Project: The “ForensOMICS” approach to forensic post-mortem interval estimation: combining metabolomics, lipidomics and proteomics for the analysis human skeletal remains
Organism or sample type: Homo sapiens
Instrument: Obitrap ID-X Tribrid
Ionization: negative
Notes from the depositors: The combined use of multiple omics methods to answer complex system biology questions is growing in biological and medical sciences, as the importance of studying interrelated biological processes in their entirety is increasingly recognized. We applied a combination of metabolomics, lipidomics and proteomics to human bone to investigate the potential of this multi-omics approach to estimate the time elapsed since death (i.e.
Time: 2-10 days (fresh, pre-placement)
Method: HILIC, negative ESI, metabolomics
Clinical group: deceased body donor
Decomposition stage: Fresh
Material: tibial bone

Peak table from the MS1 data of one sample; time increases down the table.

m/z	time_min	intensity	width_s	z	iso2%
1011.631	9.64	4.5e4	4	-	-
1047.602	9.64	4.0e4	7	1	56
979.616	9.64	3.6e4	7	-	-
975.668	9.64	3.2e4	7	-	-
898.698	9.64	3.1e4	6	-	-
625.260	9.64	3.0e4	18	-	-
1007.617	9.65	6.2e4	6	1	43
943.650	9.65	5.6e4	5	-	-
1191.961	9.65	4.2e4	3	-	-
1115.589	9.65	3.7e4	9	-	-
1041.652	9.65	3.5e4	7	1	-
730.524	9.66	1.1e5	5	1	-
1053.620	9.66	8.4e4	7	1	43
1194.609	9.66	4.5e4	7	-	-
1199.624	9.66	4.3e4	7	-	-
1075.604	9.66	3.2e4	6	-	-
985.633	9.67	1.5e5	7	1	-
872.679	9.67	1.4e5	6	1	-
1125.618	9.67	1.2e5	7	-	-
876.677	9.67	1.1e5	6	-	-
974.666	9.67	7.1e4	8	-	-
953.761	9.67	4.5e4	5	1	-
1012.648	9.67	4.0e4	5	-	-
1187.588	9.67	3.6e4	3	-	-
945.646	9.67	3.4e4	14	-	-
988.634	9.67	3.4e4	7	-	-
852.604	9.68	4.8e4	7	-	-
404.289	9.68	4.0e4	32	-	-
907.617	9.68	3.7e4	7	-	-
1183.575	9.69	3.3e4	6	1	-
808.623	9.70	1.1e5	22	1	-
674.607	9.70	1.1e5	4	1	-
713.413	9.70	8.2e4	16	-	-
839.619	9.70	4.2e4	6	-	-
1006.797	9.70	3.8e4	17	-	-
729.544	9.71	5.6e4	4	1	-
930.613	9.71	5.3e4	24	-	-
1020.756	9.71	4.2e4	5	1	-
683.504	9.71	3.5e4	24	-	-
758.463	9.71	3.4e4	24	-	-
377.299	9.71	3.3e4	8	-	-
491.400	9.71	3.2e4	5	-	-
728.638	9.72	9.4e4	6	1	-
929.697	9.74	1.4e5	11	1	-
648.591	9.74	9.6e4	5	1	-
394.261	9.74	7.8e4	9	-	-
657.521	9.74	4.2e4	4	-	-
718.610	9.74	3.9e4	6	1	-
1017.751	9.74	3.5e4	8	-	-
638.563	9.74	3.2e4	5	-	-
752.410	9.74	3.1e4	9	-	-
560.347	9.75	7.4e4	50	1	-
517.298	9.75	5.7e4	8	-	-
682.509	9.75	3.8e4	9	-	-
370.242	9.75	3.8e4	9	-	-
909.678	9.76	4.4e4	10	-	-
711.557	9.77	3.8e4	5	-	-
634.820	9.77	3.8e4	8	-	-
830.536	9.77	3.6e4	9	-	-
869.630	9.78	5.6e4	8	1	-
675.389	9.78	3.7e4	15	-	-
568.835	9.78	3.2e4	11	-	-
744.625	9.79	8.6e4	4	1	38
482.331	9.79	7.0e4	9	-	-
439.282	9.79	6.9e4	9	1	-
1005.793	9.79	5.9e4	13	-	-
962.769	9.79	5.4e4	10	-	-
1032.753	9.79	3.8e4	5	-	-
879.554	9.79	3.5e4	7	-	-
921.597	9.79	3.4e4	9	-	-
714.615	9.79	3.0e4	3	-	-
724.643	9.80	5.6e4	5	-	-
910.680	9.81	4.3e4	11	-	-
992.658	9.82	8.1e4	5	1	-
654.602	9.82	6.0e4	5	1	-
941.691	9.82	5.4e4	12	-	-
914.643	9.82	4.5e4	3	1	-
790.599	9.83	7.9e4	5	-	-
725.646	9.83	3.5e4	4	-	-
751.500	9.83	3.2e4	9	-	-
705.594	9.84	8.9e4	4	1	38
690.602	9.84	8.4e4	5	1	-
693.677	9.84	8.3e4	4	-	-
804.599	9.84	6.9e4	6	-	-
800.641	9.84	4.3e4	5	-	-
726.538	9.85	1.2e5	5	1	109
818.562	9.85	9.5e4	5	1	-
736.642	9.85	7.4e4	5	1	-
692.850	9.85	5.5e4	6	-	-
744.581	9.85	4.9e4	6	-	-
624.592	9.85	3.6e4	5	-	-
758.594	9.86	1.4e5	5	1	-
698.627	9.86	8.8e4	5	1	-
692.834	9.86	5.4e4	6	-	-
845.634	9.86	4.9e4	11	-	-
980.723	9.86	4.4e4	14	-	-
664.587	9.87	5.8e4	5	-	-
780.823	9.87	4.4e4	34	-	-
447.907	9.87	4.1e4	11	-	-
835.653	9.87	3.3e4	19	-	-
774.521	9.87	3.1e4	4	-	-
687.491	9.88	1.3e5	3	-	-
697.801	9.88	1.2e5	6	-	-
688.484	9.88	5.7e4	5	-	-
940.793	9.88	5.4e4	6	1	-
698.813	9.88	5.3e4	5	-	-
1009.785	9.89	1.6e5	19	1	37
728.638	9.89	1.3e5	5	1	25
702.637	9.89	4.5e4	5	-	-
1027.776	9.89	4.4e4	18	-	-
661.763	9.90	1.0e5	3	-	-
671.494	9.90	9.6e4	3	-	-
796.558	9.90	9.1e4	5	1	-
732.579	9.90	8.8e4	5	-	-
708.605	9.90	8.1e4	7	-	-
792.545	9.90	4.6e4	6	-	-
662.755	9.90	4.5e4	3	-	-
672.508	9.90	4.5e4	3	-	-
724.560	9.91	1.0e5	4	1	-
700.522	9.91	8.0e4	5	1	80
832.666	9.91	7.4e4	4	-	-
778.587	9.91	5.3e4	5	1	-
914.779	9.91	4.6e4	4	1	-
697.615	9.91	3.5e4	4	-	-
802.578	9.92	1.4e5	5	1	-
950.730	9.92	7.4e4	8	-	-
679.579	9.92	6.0e4	4	1	-
786.840	9.92	3.9e4	20	-	-
784.586	9.92	3.5e4	2	-	-
620.594	9.93	1.6e5	5	1	-
1035.803	9.93	1.4e5	17	1	32
719.566	9.93	6.1e4	52	-	-
942.692	9.93	3.1e4	6	-	-
895.676	9.95	1.2e5	7	1	-
1046.700	9.98	3.4e4	19	-	-
694.537	9.99	3.3e4	8	-	-
979.720	9.99	6.9e4	14	-	-
897.678	9.99	4.8e4	8	1	-
858.699	9.99	4.7e4	5	-	-
1005.734	9.99	4.3e4	18	1	-
934.732	10.00	1.2e5	13	-	-
974.726	10.02	1.0e5	12	-	-
723.623	10.02	7.3e4	10	1	-
717.566	10.02	3.6e4	42	-	-
821.611	10.02	3.5e4	3	-	-
820.609	10.02	3.5e4	10	-	-
693.537	10.03	7.4e4	27	-	-
1007.750	10.05	8.8e4	12	1	-
430.926	10.05	3.7e4	109	-	-
712.626	10.05	3.7e4	3	-	-
370.159	10.05	3.4e4	76	-	-
768.669	10.08	4.7e4	6	1	-
1071.714	10.08	3.4e4	10	-	-
1043.808	10.08	3.0e4	15	-	-
738.659	10.09	1.6e5	5	1	12
728.630	10.09	5.3e4	6	-	-
878.553	10.10	6.5e4	44	-	-
870.700	10.10	3.6e4	5	1	-
945.691	10.10	3.1e4	22	-	-
782.594	10.11	4.5e4	4	1	-
736.604	10.12	6.8e4	4	1	-
555.476	10.12	4.4e4	4	-	-
702.807	10.12	3.8e4	17	-	-
690.638	10.13	7.7e4	6	1	-
729.634	10.13	5.8e4	4	1	-
566.832	10.13	4.5e4	29	-	-
702.614	10.14	1.3e5	5	1	45
907.705	10.14	8.4e4	17	1	-
780.630	10.14	5.6e4	5	1	-
915.726	10.15	5.4e4	12	-	-
742.654	10.17	7.1e4	5	1	-
654.594	10.17	6.7e4	5	1	40
942.743	10.17	5.6e4	9	-	-
700.599	10.18	1.6e5	5	1	-
732.625	10.18	4.6e4	3	-	-
424.909	10.18	3.9e4	99	-	-
492.896	10.18	3.6e4	40	-	-
727.617	10.18	3.5e4	5	-	-
992.637	10.18	3.0e4	22	-	-
719.628	10.19	1.0e5	5	1	-
774.622	10.19	5.6e4	15	1	-
738.575	10.19	4.3e4	5	-	-
778.614	10.19	3.9e4	4	-	-
685.666	10.19	3.1e4	3	-	-
714.538	10.19	5.7e4	5	1	91
816.591	10.19	4.3e4	5	1	-
634.609	10.20	6.1e4	6	1	-
746.595	10.20	4.7e4	5	-	-
810.574	10.20	4.4e4	6	1	-
945.736	10.21	7.0e4	11	1	-
941.740	10.22	8.2e4	14	-	-
979.769	10.24	3.4e4	10	-	-
368.245	10.25	9.3e4	30	-	-
606.322	10.25	4.5e4	12	-	-
650.366	10.25	4.1e4	14	-	-
910.681	10.25	3.7e4	14	-	-
421.278	10.25	3.4e4	31	-	-
855.557	10.25	3.4e4	6	1	-
894.650	10.25	3.3e4	8	1	-
799.592	10.25	3.2e4	28	-	-
